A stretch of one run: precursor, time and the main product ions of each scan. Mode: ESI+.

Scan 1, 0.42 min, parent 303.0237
m/z | Relative
--- | ---
103.0059 | 0.375
119.0010 | 0.561
137.0116 | 0.616
146.9958 | 0.441
155.0223 | 0.543
165.0063 | 0.807
183.0171 | 0.331
225.0097 | 1.000
226.0112 | 0.135
227.0073 | 0.122

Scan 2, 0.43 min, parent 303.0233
m/z | Relative
--- | ---
103.0063 | 0.317
119.0010 | 0.505
137.0120 | 0.517
146.9960 | 0.286
155.0223 | 0.721
165.0066 | 0.724
183.0174 | 0.561
225.0101 | 1.000
226.0114 | 0.143
227.0075 | 0.123

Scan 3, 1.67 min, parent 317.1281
m/z | Relative
--- | ---
130.0643 | 0.453
132.0818 | 0.092
158.0594 | 1.000
159.0664 | 0.647
160.0751 | 0.682

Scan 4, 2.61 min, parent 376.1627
m/z | Relative
--- | ---
163.0044 | 0.258
197.1182 | 0.179
198.0428 | 0.598
198.9689 | 0.378
207.0476 | 0.708
216.0530 | 0.188
242.0874 | 1.000
251.0926 | 0.509
260.0984 | 0.367
287.0571 | 0.187

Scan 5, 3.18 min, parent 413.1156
m/z | Relative
--- | ---
107.0483 | 0.103
121.0646 | 0.526
234.0218 | 0.114
252.0316 | 1.000
253.0337 | 0.103
413.1149 | 0.067

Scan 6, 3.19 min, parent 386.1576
m/z | Relative
--- | ---
93.0701 | 0.048
103.0544 | 0.049
121.0648 | 1.000
122.0694 | 0.053
138.0909 | 0.102
180.1020 | 0.485
207.0625 | 0.044
251.0342 | 0.058
252.0320 | 0.266

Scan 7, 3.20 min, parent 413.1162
m/z | Relative
--- | ---
107.0500 | 0.090
121.0646 | 0.580
165.0011 | 0.043
234.0205 | 0.112
252.0315 | 1.000
253.0353 | 0.055
413.1174 | 0.132

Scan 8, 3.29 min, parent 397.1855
m/z | Relative
--- | ---
95.0855 | 0.166
198.9708 | 0.075
205.0514 | 0.081
229.1431 | 0.100
247.0980 | 0.219
256.1028 | 1.000
257.1033 | 0.090
264.1002 | 0.103
265.1065 | 0.124
301.0729 | 0.081

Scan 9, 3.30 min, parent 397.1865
m/z | Relative
--- | ---
95.0853 | 0.175
198.9699 | 0.064
205.0504 | 0.070
206.9953 | 0.056
229.1423 | 0.118
247.0968 | 0.311
256.1018 | 1.000
257.1025 | 0.113
265.1071 | 0.094
301.0723 | 0.060

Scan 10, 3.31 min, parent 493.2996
m/z | Relative
--- | ---
95.0855 | 0.210
211.1327 | 0.118
229.1431 | 1.000
230.1470 | 0.107

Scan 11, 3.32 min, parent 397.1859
m/z | Relative
--- | ---
95.0849 | 0.141
205.0497 | 0.063
229.1423 | 0.109
247.0973 | 0.285
256.1022 | 1.000
257.1034 | 0.088
265.1077 | 0.112
301.0737 | 0.076

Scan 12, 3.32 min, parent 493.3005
m/z | Relative
--- | ---
95.0854 | 0.185
211.1319 | 0.120
229.1426 | 1.000
230.1466 | 0.106

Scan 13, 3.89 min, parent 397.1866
m/z | Relative
--- | ---
95.0847 | 0.313
169.0765 | 0.160
198.9684 | 0.178
205.0497 | 0.357
214.0546 | 0.229
247.0967 | 0.517
256.1021 | 1.000
265.1077 | 0.435
274.1140 | 0.330
301.0743 | 0.161

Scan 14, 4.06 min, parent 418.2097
m/z | Relative
--- | ---
109.1008 | 0.133
198.9689 | 0.066
212.0567 | 0.076
221.0637 | 0.052
243.1584 | 0.076
261.1130 | 0.097
270.1181 | 1.000
271.1190 | 0.110
279.1216 | 0.048
315.0875 | 0.050

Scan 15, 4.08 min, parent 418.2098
m/z | Relative
--- | ---
109.1014 | 0.095
198.9705 | 0.040
212.0583 | 0.064
221.0633 | 0.045
243.1587 | 0.069
261.1123 | 0.052
270.1176 | 1.000
271.1192 | 0.106
315.0880 | 0.060

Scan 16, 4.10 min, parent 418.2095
m/z | Relative
--- | ---
109.1010 | 0.146
198.9678 | 0.074
206.9941 | 0.058
211.1445 | 0.257
243.1577 | 0.072
261.1127 | 0.087
269.1092 | 0.068
270.1175 | 1.000
271.1201 | 0.082
315.0878 | 0.068

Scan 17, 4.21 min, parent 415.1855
m/z | Relative
--- | ---
107.0854 | 0.094
187.0047 | 0.109
199.1363 | 0.047
228.0904 | 0.048
241.1431 | 0.362
286.1125 | 1.000
287.1137 | 0.148
311.0573 | 0.051
313.0721 | 0.044
331.0831 | 0.072

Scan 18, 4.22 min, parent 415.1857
m/z | Relative
--- | ---
107.0863 | 0.062
148.9894 | 0.058
187.0049 | 0.129
199.1321 | 0.057
228.0889 | 0.070
241.1432 | 0.372
286.1134 | 1.000
287.1140 | 0.123
313.0728 | 0.121
331.0835 | 0.091

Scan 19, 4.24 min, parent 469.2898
m/z | Relative
--- | ---
211.1435 | 1.000
212.1465 | 0.102
241.1427 | 0.344

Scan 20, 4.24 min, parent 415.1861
m/z | Relative
--- | ---
107.0854 | 0.076
119.0844 | 0.048
187.0041 | 0.070
231.0294 | 0.067
241.1431 | 0.227
285.1154 | 0.048
286.1128 | 1.000
287.1162 | 0.128
313.0722 | 0.090
331.0789 | 0.092

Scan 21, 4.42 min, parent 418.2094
m/z | Relative
--- | ---
109.1009 | 0.499
225.1477 | 0.395
243.1590 | 0.266
270.1202 | 0.235
278.1155 | 0.215
279.1226 | 0.414
287.1199 | 0.659
288.1276 | 1.000
315.0886 | 0.435
333.0970 | 0.239

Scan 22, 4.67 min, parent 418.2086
m/z | Relative
--- | ---
109.1008 | 0.342
212.0590 | 0.133
243.1588 | 0.145
261.1126 | 0.175
270.1186 | 1.000
271.1204 | 0.114
279.1235 | 0.232
280.1241 | 0.096
288.1281 | 0.279
315.0892 | 0.162

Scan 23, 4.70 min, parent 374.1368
m/z | Relative
--- | ---
100.0384 | 0.072
130.0648 | 0.517
131.0693 | 0.051
144.0440 | 0.054
157.0770 | 0.063
175.0870 | 0.049
217.0977 | 0.043
244.0559 | 1.000
245.0565 | 0.070
289.0300 | 0.126

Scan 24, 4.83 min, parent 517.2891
m/z | Relative
--- | ---
120.0805 | 0.155
121.1008 | 0.043
245.1277 | 1.000
246.1314 | 0.100
255.1581 | 0.378
256.1618 | 0.052
273.1683 | 0.059

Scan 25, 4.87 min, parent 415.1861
m/z | Relative
--- | ---
71.0489 | 0.041
171.1015 | 0.065
206.9939 | 0.116
241.1428 | 1.000
242.1469 | 0.073
257.0464 | 0.106
275.0568 | 0.082
286.1150 | 0.046
313.0783 | 0.045
331.0835 | 0.198

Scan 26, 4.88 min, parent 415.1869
m/z | Relative
--- | ---
71.0490 | 0.059
171.1005 | 0.082
188.9861 | 0.073
206.9943 | 0.108
241.1431 | 1.000
242.1476 | 0.111
257.0515 | 0.069
275.0583 | 0.083
286.1148 | 0.074
331.0819 | 0.250

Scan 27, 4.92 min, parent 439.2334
m/z | Relative
--- | ---
81.0700 | 0.044
123.1168 | 0.079
163.0039 | 0.040
257.1771 | 0.058
275.1286 | 0.056
284.1341 | 1.000
285.1346 | 0.147
293.1392 | 0.054
311.0932 | 0.064

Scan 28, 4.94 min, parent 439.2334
m/z | Relative
--- | ---
123.0793 | 0.091
123.1178 | 0.158
167.1189 | 0.068
198.9699 | 0.069
206.9942 | 0.087
221.1578 | 0.083
228.0724 | 0.064
257.1704 | 0.106
284.1344 | 1.000
285.1343 | 0.244

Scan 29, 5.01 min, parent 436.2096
m/z | Relative
--- | ---
121.1011 | 0.082
201.0202 | 0.182
213.1470 | 0.043
229.0516 | 0.052
242.1051 | 0.064
255.1579 | 0.230
264.0992 | 0.109
300.1285 | 1.000
301.1296 | 0.133
327.0873 | 0.070

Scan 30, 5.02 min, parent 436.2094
m/z | Relative
--- | ---
121.1009 | 0.084
163.0051 | 0.046
201.0202 | 0.145
242.1042 | 0.055
255.1588 | 0.215
264.0986 | 0.084
300.1282 | 1.000
301.1297 | 0.135
327.0876 | 0.051
345.0978 | 0.045

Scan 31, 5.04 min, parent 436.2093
m/z | Relative
--- | ---
121.1007 | 0.081
201.0205 | 0.175
229.0526 | 0.041
242.1043 | 0.050
255.1586 | 0.188
264.0993 | 0.070
300.1284 | 1.000
301.1299 | 0.148
327.0900 | 0.042
345.0990 | 0.045

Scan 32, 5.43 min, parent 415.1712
m/z | Relative
--- | ---
143.0731 | 0.241
144.0801 | 0.051
169.0758 | 0.820
170.0797 | 0.096
214.1220 | 1.000
215.1277 | 0.073
232.1323 | 0.090
268.0930 | 0.357
286.1016 | 0.140
313.0632 | 0.132

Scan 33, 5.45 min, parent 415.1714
m/z | Relative
--- | ---
143.0720 | 0.211
144.0795 | 0.104
169.0757 | 0.945
170.0800 | 0.117
214.1222 | 1.000
232.1316 | 0.118
267.0952 | 0.113
268.0924 | 0.438
277.0960 | 0.118
313.0629 | 0.133

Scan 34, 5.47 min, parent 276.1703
m/z | Relative
--- | ---
123.1166 | 0.062
143.0683 | 0.103
167.1062 | 0.049
169.0752 | 1.000
170.0796 | 0.118

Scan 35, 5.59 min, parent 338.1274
m/z | Relative
--- | ---
165.0224 | 0.152
214.1105 | 0.056
231.1114 | 0.095
232.1201 | 0.075
246.0802 | 0.580
260.0961 | 0.175
263.0827 | 0.320
278.1063 | 1.000
279.1098 | 0.076
296.1169 | 0.065

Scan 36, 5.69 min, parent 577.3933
m/z | Relative
--- | ---
137.1326 | 0.047
235.1687 | 0.163
255.1583 | 0.084
271.1901 | 1.000
272.1936 | 0.101

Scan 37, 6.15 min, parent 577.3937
m/z | Relative
--- | ---
137.1321 | 0.083
235.1688 | 0.239
253.1793 | 0.103
271.1898 | 1.000
272.1934 | 0.131
289.2004 | 0.075

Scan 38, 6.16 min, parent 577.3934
m/z | Relative
--- | ---
137.1325 | 0.052
235.1687 | 0.219
253.1777 | 0.094
269.1727 | 0.065
271.1893 | 1.000
272.1932 | 0.115
287.1844 | 0.079
289.2006 | 0.063

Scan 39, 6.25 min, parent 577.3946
m/z | Relative
--- | ---
137.1324 | 0.108
235.1674 | 0.177
236.1724 | 0.061
253.1786 | 0.131
261.1599 | 0.068
269.1752 | 0.049
271.1896 | 1.000
272.1935 | 0.092
289.1994 | 0.171
299.1849 | 0.040

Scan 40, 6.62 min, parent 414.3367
m/z | Relative
--- | ---
98.0966 | 0.115
194.0994 | 0.017
414.3361 | 1.000

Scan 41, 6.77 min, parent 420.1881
m/z | Relative
--- | ---
168.0776 | 0.058
197.1170 | 1.000
198.1204 | 0.094
322.1314 | 0.250

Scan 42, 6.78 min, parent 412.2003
m/z | Relative
--- | ---
98.0963 | 1.000
133.1024 | 0.137
168.0759 | 0.065
197.1169 | 0.458
219.0985 | 0.591
227.0968 | 0.214
245.1036 | 0.077
314.1570 | 0.067
323.1507 | 0.476
323.6561 | 0.063

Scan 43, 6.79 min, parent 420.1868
m/z | Relative
--- | ---
168.0778 | 0.044
197.1170 | 1.000
198.1199 | 0.079
322.1312 | 0.316

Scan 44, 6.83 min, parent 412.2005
m/z | Relative
--- | ---
98.0962 | 0.627
99.1021 | 0.149
160.0758 | 0.168
191.0731 | 0.125
197.1163 | 1.000
219.0995 | 0.740
227.0972 | 0.122
323.1482 | 0.518
323.6521 | 0.307

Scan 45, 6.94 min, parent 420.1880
m/z | Relative
--- | ---
197.1172 | 1.000
198.1219 | 0.071
322.1313 | 0.171

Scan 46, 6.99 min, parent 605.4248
m/z | Relative
--- | ---
151.1474 | 0.048
249.1847 | 0.148
267.1954 | 0.069
285.2063 | 1.000
286.2095 | 0.129
303.2147 | 0.040

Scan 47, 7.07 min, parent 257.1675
m/z | Relative
--- | ---
79.0204 | 0.078
93.0113 | 0.296
134.9560 | 0.150
152.9659 | 0.260
168.9590 | 0.086
175.0899 | 0.416
183.1037 | 0.093
196.1125 | 0.112
196.9549 | 0.184
257.1678 | 1.000

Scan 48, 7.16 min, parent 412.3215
m/z | Relative
--- | ---
98.0959 | 0.109
412.3200 | 1.000

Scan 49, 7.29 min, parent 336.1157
m/z | Relative
--- | ---
114.0007 | 0.117
168.0804 | 0.386
169.0774 | 0.047
181.0881 | 0.059
183.1037 | 0.249
196.1112 | 0.200
223.1226 | 1.000
224.1261 | 0.065

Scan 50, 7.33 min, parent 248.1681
m/z | Relative
--- | ---
108.0469 | 0.124
108.9149 | 0.057
153.8948 | 0.051
170.9163 | 0.050
171.9061 | 0.047
173.1615 | 0.047
184.1695 | 1.000
186.9285 | 0.179
189.9173 | 0.043

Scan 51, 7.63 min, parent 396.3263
m/z | Relative
--- | ---
98.0963 | 0.125
396.3254 | 1.000

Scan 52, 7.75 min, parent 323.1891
m/z | Relative
--- | ---
79.0216 | 1.000
95.0875 | 0.041
137.9239 | 0.050
152.9466 | 0.111
155.9332 | 0.051
170.9574 | 0.327
171.9078 | 0.046
186.9263 | 0.056
209.1513 | 0.068
227.1643 | 0.054

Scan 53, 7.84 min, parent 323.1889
m/z | Relative
--- | ---
79.0216 | 0.799
180.0807 | 0.256
205.0755 | 0.444
206.0834 | 0.942
207.0891 | 0.178
227.1634 | 0.178
263.0810 | 0.690
281.0918 | 0.614
291.0755 | 0.205
309.0870 | 1.000

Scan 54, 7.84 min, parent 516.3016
m/z | Relative
--- | ---
227.1644 | 0.174
281.1390 | 0.146
299.0948 | 0.240
314.1451 | 0.180
393.7189 | 0.189
394.2181 | 1.000
394.7197 | 0.426
395.2189 | 0.459
395.7198 | 0.164
396.2176 | 0.134

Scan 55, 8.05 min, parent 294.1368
m/z | Relative
--- | ---
143.0737 | 0.064
168.0805 | 0.067
169.0760 | 1.000
170.0800 | 0.084
196.1119 | 0.090
214.1224 | 0.111
223.1227 | 0.215

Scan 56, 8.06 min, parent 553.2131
m/z | Relative
--- | ---
169.0762 | 1.000
170.0801 | 0.119
203.0372 | 0.195
277.1104 | 0.494
278.1133 | 0.070
279.1079 | 0.116

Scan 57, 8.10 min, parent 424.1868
m/z | Relative
--- | ---
169.0748 | 0.033
262.1312 | 0.034
272.1176 | 0.195
273.1191 | 0.022
274.1349 | 0.086
275.1373 | 0.028
290.1280 | 0.384
291.1335 | 0.051
424.1863 | 1.000

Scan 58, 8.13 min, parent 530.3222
m/z | Relative
--- | ---
121.1013 | 0.088
169.0762 | 0.191
195.1378 | 0.071
213.1492 | 0.076
255.1592 | 1.000
256.1623 | 0.119
273.1703 | 0.050

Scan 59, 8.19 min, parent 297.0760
m/z | Relative
--- | ---
123.0082 | 0.062
128.0632 | 0.051
140.0615 | 0.123
168.0559 | 0.032
180.0066 | 0.041
224.0481 | 0.035
225.0531 | 0.057
282.0523 | 0.097
283.0569 | 0.033
297.0753 | 1.000

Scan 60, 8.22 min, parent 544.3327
m/z | Relative
--- | ---
223.1693 | 0.111
241.1805 | 0.113
313.1098 | 0.228
328.1607 | 0.196
414.7417 | 0.256
415.2418 | 1.000
415.7431 | 0.452
416.2427 | 0.510
416.7438 | 0.177
417.2414 | 0.156

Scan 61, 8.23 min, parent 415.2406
m/z | Relative
--- | ---
188.9849 | 0.116
206.9951 | 0.225
223.1697 | 0.280
241.1799 | 0.252
277.1451 | 0.214
286.1499 | 0.285
287.0234 | 0.150
295.1552 | 1.000
296.1560 | 0.323
297.1544 | 0.090

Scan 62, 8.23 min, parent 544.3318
m/z | Relative
--- | ---
223.1693 | 0.096
241.1798 | 0.114
313.1086 | 0.197
328.1598 | 0.174
414.7408 | 0.225
415.2413 | 1.000
415.7423 | 0.451
416.2419 | 0.549
416.7430 | 0.215
417.2412 | 0.140

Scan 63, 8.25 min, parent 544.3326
m/z | Relative
--- | ---
223.1704 | 0.096
241.1800 | 0.146
313.1090 | 0.156
328.1607 | 0.160
414.7397 | 0.208
415.2413 | 1.000
415.7424 | 0.430
416.2423 | 0.562
416.7426 | 0.217
417.2412 | 0.151

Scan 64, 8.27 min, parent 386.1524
m/z | Relative
--- | ---
168.0692 | 0.130
182.0955 | 0.047
207.0930 | 0.077
208.0986 | 0.044
223.1223 | 1.000
224.1263 | 0.116

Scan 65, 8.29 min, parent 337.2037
m/z | Relative
--- | ---
79.0213 | 1.000
223.1681 | 0.101
241.1789 | 0.140

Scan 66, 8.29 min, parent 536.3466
m/z | Relative
--- | ---
223.1675 | 0.065
241.1805 | 0.168
259.1920 | 0.246
260.1927 | 0.045
281.1719 | 1.000
407.2542 | 0.090
407.7569 | 0.069

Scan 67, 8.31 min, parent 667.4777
m/z | Relative
--- | ---
223.1688 | 0.071
241.1795 | 0.152
259.1897 | 0.277
355.2626 | 1.000
356.2660 | 0.189
373.2732 | 0.684
374.2768 | 0.156
391.2842 | 0.042

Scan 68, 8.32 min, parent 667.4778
m/z | Relative
--- | ---
223.1693 | 0.186
241.1799 | 0.476
259.1903 | 0.700
260.1935 | 0.076
355.2629 | 1.000
356.2666 | 0.195
373.2740 | 0.691
374.2773 | 0.128

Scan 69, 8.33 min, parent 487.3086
m/z | Relative
--- | ---
79.0217 | 1.000
81.0185 | 0.058
107.0856 | 0.068
169.0998 | 0.047
355.2634 | 0.628
356.2660 | 0.096
373.2753 | 0.414
374.2802 | 0.042

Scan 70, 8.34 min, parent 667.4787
m/z | Relative
--- | ---
223.1685 | 0.134
241.1801 | 0.328
242.1822 | 0.040
259.1906 | 0.656
260.1938 | 0.043
355.2630 | 1.000
356.2660 | 0.166
373.2734 | 0.765
374.2765 | 0.130

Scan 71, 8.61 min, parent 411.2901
m/z | Relative
--- | ---
119.0854 | 0.055
169.0780 | 0.076
184.1126 | 0.107
212.1068 | 0.090
228.1017 | 0.387
229.1096 | 0.078
229.1599 | 0.056
230.1171 | 1.000
231.1192 | 0.095
411.2889 | 0.806

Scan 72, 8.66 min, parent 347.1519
m/z | Relative
--- | ---
79.0217 | 1.000
121.0658 | 0.057
135.0439 | 0.055
149.0620 | 0.057
179.0693 | 0.135
215.1068 | 0.062
233.1151 | 0.123
251.1297 | 0.148
269.1379 | 0.968
270.1406 | 0.079

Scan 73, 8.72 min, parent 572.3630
m/z | Relative
--- | ---
255.1970 | 0.099
327.1250 | 0.141
342.1754 | 0.106
435.7647 | 0.259
436.2648 | 1.000
436.7661 | 0.424
437.2646 | 0.861
437.7661 | 0.365
438.2651 | 0.287
438.7651 | 0.103

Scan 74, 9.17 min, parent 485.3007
m/z | Relative
--- | ---
95.0855 | 0.107
141.0928 | 0.071
169.0770 | 0.606
171.1029 | 0.067
209.1543 | 0.296
214.1225 | 0.072
223.1236 | 0.124
227.1639 | 1.000
228.1673 | 0.066
245.1754 | 0.255

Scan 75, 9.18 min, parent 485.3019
m/z | Relative
--- | ---
169.0761 | 0.855
170.0808 | 0.075
171.1005 | 0.074
209.1536 | 0.269
214.1224 | 0.105
223.1227 | 0.186
227.1644 | 1.000
228.1675 | 0.105
241.1334 | 0.102
245.1737 | 0.292

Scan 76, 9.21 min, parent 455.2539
m/z | Relative
--- | ---
127.0761 | 0.184
169.0766 | 1.000
170.0785 | 0.061
183.1047 | 0.081
196.1102 | 0.059
197.1176 | 0.065
223.1238 | 0.216

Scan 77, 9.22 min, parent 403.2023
m/z | Relative
--- | ---
95.0501 | 0.069
125.0233 | 0.164
169.0747 | 0.089
169.9603 | 0.058
181.0865 | 1.000
182.0914 | 0.125
209.1089 | 0.107
223.1238 | 0.312
224.1265 | 0.070
291.1509 | 0.047

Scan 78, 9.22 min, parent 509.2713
m/z | Relative
--- | ---
116.0527 | 0.278
172.1150 | 1.000
173.1176 | 0.053
220.0818 | 0.411

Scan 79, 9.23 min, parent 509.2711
m/z | Relative
--- | ---
116.0532 | 0.254
172.1156 | 1.000
173.1191 | 0.064
220.0822 | 0.528

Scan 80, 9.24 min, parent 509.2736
m/z | Relative
--- | ---
116.0531 | 0.315
172.1148 | 1.000
173.1187 | 0.081
220.0822 | 0.640
221.0833 | 0.048
222.0777 | 0.043

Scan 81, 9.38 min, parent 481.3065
m/z | Relative
--- | ---
167.1068 | 0.042
169.0764 | 1.000
170.0813 | 0.087
183.1043 | 0.189
196.1126 | 0.055
223.1221 | 0.896
224.1252 | 0.120
241.1352 | 0.064
241.1797 | 0.127
242.1817 | 0.048

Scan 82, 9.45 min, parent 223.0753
m/z | Relative
--- | ---
115.0532 | 0.071
141.0697 | 0.171
152.0638 | 0.080
167.0732 | 0.604
168.0797 | 0.516
180.0813 | 0.073
181.0848 | 0.065
183.1042 | 1.000
184.1065 | 0.120
196.1126 | 0.377

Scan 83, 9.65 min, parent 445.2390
m/z | Relative
--- | ---
169.0762 | 0.137
183.1047 | 0.089
223.1222 | 0.211
234.1277 | 0.041
289.1698 | 1.000
290.1740 | 0.188
323.1294 | 0.044

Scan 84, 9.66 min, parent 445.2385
m/z | Relative
--- | ---
169.0759 | 0.203
183.1039 | 0.098
223.1226 | 0.174
289.1694 | 1.000
290.1743 | 0.180

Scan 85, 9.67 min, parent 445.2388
m/z | Relative
--- | ---
169.0774 | 0.177
183.1043 | 0.083
207.0943 | 0.046
223.1228 | 0.188
234.1279 | 0.041
262.1588 | 0.045
289.1697 | 1.000
290.1739 | 0.159
323.1289 | 0.045

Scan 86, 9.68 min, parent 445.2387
m/z | Relative
--- | ---
124.0249 | 0.051
169.0762 | 0.127
183.1044 | 0.100
206.0958 | 0.071
221.1084 | 0.057
223.1227 | 0.253
289.1703 | 1.000
290.1755 | 0.152

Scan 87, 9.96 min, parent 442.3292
m/z | Relative
--- | ---
57.0713 | 0.079
89.0613 | 0.094
116.0540 | 0.275
121.0642 | 0.224
133.0868 | 0.190
155.1537 | 0.152
172.1157 | 1.000
173.1206 | 0.113
177.1118 | 0.099
209.1215 | 0.061

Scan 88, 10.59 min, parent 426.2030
m/z | Relative
--- | ---
116.0533 | 0.172
172.1159 | 1.000
173.1190 | 0.073
204.0881 | 0.060
271.1541 | 0.114

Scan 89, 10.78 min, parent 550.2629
m/z | Relative
--- | ---
116.0530 | 0.165
172.1159 | 0.176
286.1293 | 0.312
345.1668 | 1.000
346.1697 | 0.130
347.1649 | 0.045

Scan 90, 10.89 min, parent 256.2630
m/z | Relative
--- | ---
72.0470 | 0.031
87.0686 | 0.021
121.0665 | 0.026
130.1600 | 0.109
172.9188 | 0.021
180.1039 | 0.019
256.2638 | 1.000

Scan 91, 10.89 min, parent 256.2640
m/z | Relative
--- | ---
55.0548 | 0.042
130.1592 | 0.106
256.2632 | 1.000

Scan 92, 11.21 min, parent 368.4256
m/z | Relative
--- | ---
60.0807 | 0.045
368.4258 | 1.000

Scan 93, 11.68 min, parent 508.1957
m/z | Relative
--- | ---
57.0706 | 0.040
83.0866 | 0.044
116.0534 | 0.362
172.1161 | 0.347
303.1003 | 0.108
341.2090 | 1.000
342.2099 | 0.150

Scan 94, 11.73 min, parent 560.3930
m/z | Relative
--- | ---
89.0605 | 1.000
133.0869 | 0.464
166.0915 | 0.155
177.1123 | 0.251
188.1024 | 0.184
210.1167 | 0.232
221.1392 | 0.136
232.1296 | 0.168
254.1444 | 0.175
439.2540 | 0.132

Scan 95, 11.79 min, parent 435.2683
m/z | Relative
--- | ---
127.0750 | 0.179
133.0874 | 0.044
145.0432 | 0.991
227.1214 | 1.000
228.1255 | 0.072
239.1461 | 0.052
353.1911 | 0.074
435.2675 | 0.528

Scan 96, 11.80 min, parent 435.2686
m/z | Relative
--- | ---
83.0887 | 0.047
127.0748 | 0.121
145.0430 | 0.872
227.1210 | 1.000
228.1254 | 0.065
229.1150 | 0.044
353.1946 | 0.089
435.2672 | 0.452

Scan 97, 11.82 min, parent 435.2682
m/z | Relative
--- | ---
89.0603 | 0.042
127.0759 | 0.120
145.0437 | 1.000
227.1214 | 0.926
228.1275 | 0.061
239.1496 | 0.094
353.1903 | 0.107
435.2679 | 0.610

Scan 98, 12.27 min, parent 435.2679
m/z | Relative
--- | ---
127.0759 | 0.213
145.0439 | 0.877
146.0448 | 0.065
227.1221 | 1.000
228.1272 | 0.175
239.1498 | 0.054
309.1963 | 0.175
310.2020 | 0.049
353.1927 | 0.114
435.2667 | 0.624

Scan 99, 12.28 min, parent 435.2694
m/z | Relative
--- | ---
127.0750 | 0.126
145.0437 | 0.907
146.0482 | 0.050
147.0403 | 0.052
227.1216 | 1.000
229.1177 | 0.055
239.1586 | 0.043
309.2017 | 0.174
353.1916 | 0.059
435.2690 | 0.442

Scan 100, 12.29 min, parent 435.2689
m/z | Relative
--- | ---
127.0756 | 0.122
145.0434 | 1.000
227.1216 | 0.921
228.1229 | 0.055
239.1483 | 0.077
309.1991 | 0.254
310.2064 | 0.082
353.1903 | 0.104
435.2682 | 0.571

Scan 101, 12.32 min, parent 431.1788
m/z | Relative
--- | ---
401.1320 | 0.019
415.1478 | 0.339
416.1529 | 0.102
431.1786 | 1.000

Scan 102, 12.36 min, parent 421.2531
m/z | Relative
--- | ---
127.0753 | 0.189
131.0279 | 1.000
145.0437 | 0.334
213.1052 | 0.812
214.1101 | 0.075
227.1214 | 0.192
295.1850 | 0.479
309.1996 | 0.089
339.1789 | 0.135
421.2527 | 0.457

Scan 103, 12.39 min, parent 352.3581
m/z | Relative
--- | ---
102.0928 | 0.045
103.0760 | 0.056
270.2776 | 0.280
352.3562 | 1.000

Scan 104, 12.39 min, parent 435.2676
m/z | Relative
--- | ---
127.0757 | 0.180
145.0432 | 1.000
227.1226 | 0.987
228.1266 | 0.072
269.1286 | 0.053
309.2021 | 0.142
310.1958 | 0.042
353.1891 | 0.078
435.2704 | 0.349

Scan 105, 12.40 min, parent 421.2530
m/z | Relative
--- | ---
127.0757 | 0.188
131.0278 | 0.947
145.0440 | 0.050
213.1061 | 1.000
214.1085 | 0.070
295.1840 | 0.620
296.1885 | 0.073
339.1745 | 0.079
421.2515 | 0.522

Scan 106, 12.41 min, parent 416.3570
m/z | Relative
--- | ---
69.0708 | 0.058
79.0218 | 1.000
83.0858 | 0.046
321.3158 | 0.161
338.3422 | 0.940
339.3450 | 0.202

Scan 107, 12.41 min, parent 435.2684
m/z | Relative
--- | ---
108.0697 | 0.064
127.0763 | 0.175
133.0872 | 0.069
145.0430 | 1.000
189.1418 | 0.080
227.1214 | 0.807
228.1283 | 0.078
309.2041 | 0.147
353.1885 | 0.069
435.2670 | 0.491

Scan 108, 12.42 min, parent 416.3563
m/z | Relative
--- | ---
79.0218 | 1.000
83.0865 | 0.055
97.1018 | 0.060
321.3174 | 0.118
338.3417 | 0.991
339.3444 | 0.201

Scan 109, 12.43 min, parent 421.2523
m/z | Relative
--- | ---
127.0764 | 0.186
131.0278 | 1.000
145.0433 | 0.129
213.1056 | 0.908
214.1083 | 0.063
227.1223 | 0.064
295.1841 | 0.782
296.1861 | 0.107
339.1716 | 0.121
421.2524 | 0.618

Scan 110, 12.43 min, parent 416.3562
m/z | Relative
--- | ---
79.0217 | 1.000
80.0248 | 0.058
81.0183 | 0.048
83.0864 | 0.113
97.1026 | 0.048
321.3155 | 0.065
338.3421 | 0.678
339.3452 | 0.125

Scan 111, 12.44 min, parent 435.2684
m/z | Relative
--- | ---
83.0851 | 0.041
107.0874 | 0.047
127.0757 | 0.218
145.0430 | 1.000
227.1226 | 0.843
228.1258 | 0.073
309.2021 | 0.149
310.2050 | 0.040
353.1881 | 0.041
435.2684 | 0.457

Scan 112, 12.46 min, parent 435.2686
m/z | Relative
--- | ---
127.0771 | 0.179
145.0441 | 0.803
227.1226 | 1.000
228.1283 | 0.073
309.2000 | 0.161
310.2050 | 0.044
353.1889 | 0.068
435.2694 | 0.389

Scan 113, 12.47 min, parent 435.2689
m/z | Relative
--- | ---
109.0681 | 0.042
127.0764 | 0.127
145.0436 | 1.000
227.1218 | 0.949
228.1252 | 0.084
309.2001 | 0.272
310.2034 | 0.053
353.1888 | 0.089
435.2701 | 0.356

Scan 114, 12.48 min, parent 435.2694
m/z | Relative
--- | ---
127.0749 | 0.180
145.0436 | 1.000
146.0456 | 0.048
227.1216 | 0.923
228.1235 | 0.108
229.1216 | 0.040
309.1995 | 0.165
353.1924 | 0.123
435.2670 | 0.523

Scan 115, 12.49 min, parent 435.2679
m/z | Relative
--- | ---
127.0766 | 0.166
128.0811 | 0.049
145.0436 | 1.000
227.1218 | 0.780
228.1265 | 0.066
229.1243 | 0.048
309.1771 | 0.059
309.2021 | 0.116
435.2681 | 0.420

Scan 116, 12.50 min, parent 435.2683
m/z | Relative
--- | ---
127.0737 | 0.086
145.0435 | 1.000
147.0444 | 0.042
227.1215 | 0.744
228.1233 | 0.097
309.2013 | 0.099
435.2681 | 0.272

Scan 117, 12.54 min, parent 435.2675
m/z | Relative
--- | ---
83.0875 | 0.063
127.0761 | 0.223
145.0434 | 1.000
146.0461 | 0.093
227.1217 | 0.992
228.1267 | 0.091
309.2021 | 0.168
310.3107 | 0.062
353.1921 | 0.082
435.2685 | 0.491

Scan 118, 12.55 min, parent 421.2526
m/z | Relative
--- | ---
113.0604 | 0.150
145.0433 | 1.000
146.0476 | 0.056
227.1216 | 0.656
309.1997 | 0.377
310.2047 | 0.044
339.1752 | 0.057
421.2512 | 0.369

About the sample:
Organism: Streptomyces coelicolor
Instrument: ESI-qQTOF Impact II
Study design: Streptomyces sp. BRA-346 produces epoxyketone peptide proteasome inhibitors at low yield. The epn/tmc gene cluster was cloned into the host Streptomyces coelicolor M1146, and extracts of the wild type, the recombinant and the host were compared by LC-MS/MS molecular networking.
Sample: medium: A1 medium; genotype: host without cluster; strain: M1146; method: positive mode LC-MS/MS; extract: ethyl acetate crude extract
Title: Streptomyces sp. BRA-346 HeterologousExpression
